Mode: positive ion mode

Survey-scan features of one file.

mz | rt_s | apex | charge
631.602 | 936 | 2.1e1 | -
675.669 | 936 | 1.4e1 | -
105.955 | 936 | 1.1e1 | -
499.502 | 936 | 1.0e1 | -
590.559 | 936 | 4.8e1 | -
510.496 | 936 | 3.9e1 | 1
526.528 | 936 | 3.7e1 | -
484.482 | 936 | 2.0e1 | -
111.912 | 936 | 7.9e0 | -
596.612 | 937 | 4.5e1 | -
284.909 | 937 | 2.9e1 | -
672.639 | 937 | 2.5e1 | -
103.957 | 937 | 2.0e1 | -
583.599 | 937 | 1.7e1 | -
113.964 | 937 | 1.1e1 | -
928.228 | 937 | 1.0e1 | -
172.987 | 937 | 8.9e0 | -
548.515 | 937 | 4.0e1 | -
588.544 | 937 | 3.9e1 | -
676.661 | 937 | 3.3e1 | -
110.016 | 937 | 2.8e1 | -
600.551 | 937 | 2.7e1 | -
686.640 | 937 | 2.3e1 | 1
663.663 | 937 | 2.0e1 | -
496.488 | 938 | 3.1e1 | -
577.552 | 938 | 2.9e1 | -
621.615 | 938 | 2.9e1 | -
633.604 | 938 | 2.4e1 | -
523.499 | 938 | 2.2e1 | -
167.989 | 938 | 1.5e1 | -
504.437 | 938 | 1.4e1 | -
602.549 | 938 | 3.1e1 | -
340.353 | 938 | 2.0e1 | -
718.711 | 938 | 1.5e1 | -
142.991 | 939 | 4.5e1 | -
385.339 | 939 | 4.5e1 | -
586.524 | 939 | 2.6e1 | -
659.640 | 939 | 1.5e1 | -
505.453 | 939 | 1.4e1 | -
655.573 | 939 | 1.2e1 | -
245.883 | 939 | 3.7e1 | -
575.523 | 939 | 2.0e1 | -
626.564 | 939 | 1.7e1 | -
285.906 | 939 | 1.2e1 | -
622.619 | 940 | 4.2e1 | -
644.596 | 940 | 3.1e1 | -
549.516 | 940 | 2.3e1 | -
570.596 | 940 | 2.0e1 | -
645.614 | 940 | 1.7e1 | -
587.554 | 940 | 1.2e1 | -
620.603 | 940 | 4.1e1 | -
664.668 | 940 | 3.8e1 | -
520.483 | 940 | 2.8e1 | -
136.022 | 940 | 1.7e1 | -
170.101 | 940 | 1.5e1 | -
673.622 | 940 | 1.1e1 | -
567.565 | 941 | 2.9e1 | -
603.554 | 941 | 2.8e1 | -
704.697 | 941 | 2.0e1 | -
100.958 | 941 | 1.5e1 | -
604.581 | 941 | 4.4e1 | -
146.980 | 941 | 3.7e1 | -
579.565 | 941 | 3.5e1 | -
546.494 | 941 | 3.2e1 | -
537.519 | 941 | 2.6e1 | -
677.678 | 941 | 1.7e1 | -
391.289 | 941 | 1.5e1 | -
149.026 | 941 | 1.1e1 | -
394.351 | 941 | 1.0e1 | -
569.448 | 941 | 6.1e0 | -
562.532 | 942 | 4.8e1 | -
186.980 | 942 | 4.6e1 | -
616.572 | 942 | 3.5e1 | -
583.597 | 942 | 2.4e1 | -
680.716 | 942 | 1.7e1 | -
483.456 | 942 | 1.4e1 | -
530.460 | 942 | 1.3e1 | -
102.088 | 942 | 1.2e1 | -
606.582 | 942 | 5.0e1 | -
138.977 | 942 | 2.6e1 | -
399.308 | 942 | 1.9e1 | -
357.261 | 943 | 2.2e1 | -
429.413 | 943 | 2.2e1 | -
480.457 | 943 | 1.2e1 | -
573.501 | 943 | 1.1e1 | -
545.423 | 943 | 1.0e1 | -
125.977 | 943 | 9.7e0 | -
608.609 | 943 | 4.8e1 | -
672.629 | 943 | 2.4e1 | -
245.879 | 944 | 3.4e1 | -
649.633 | 944 | 2.6e1 | -
642.586 | 944 | 2.4e1 | -
422.302 | 944 | 1.6e1 | -
630.585 | 944 | 4.2e1 | -
646.619 | 944 | 3.7e1 | -
520.477 | 944 | 2.9e1 | -
537.511 | 944 | 2.8e1 | -
401.291 | 944 | 1.6e1 | -
628.574 | 945 | 3.4e1 | -
508.483 | 945 | 3.1e1 | -
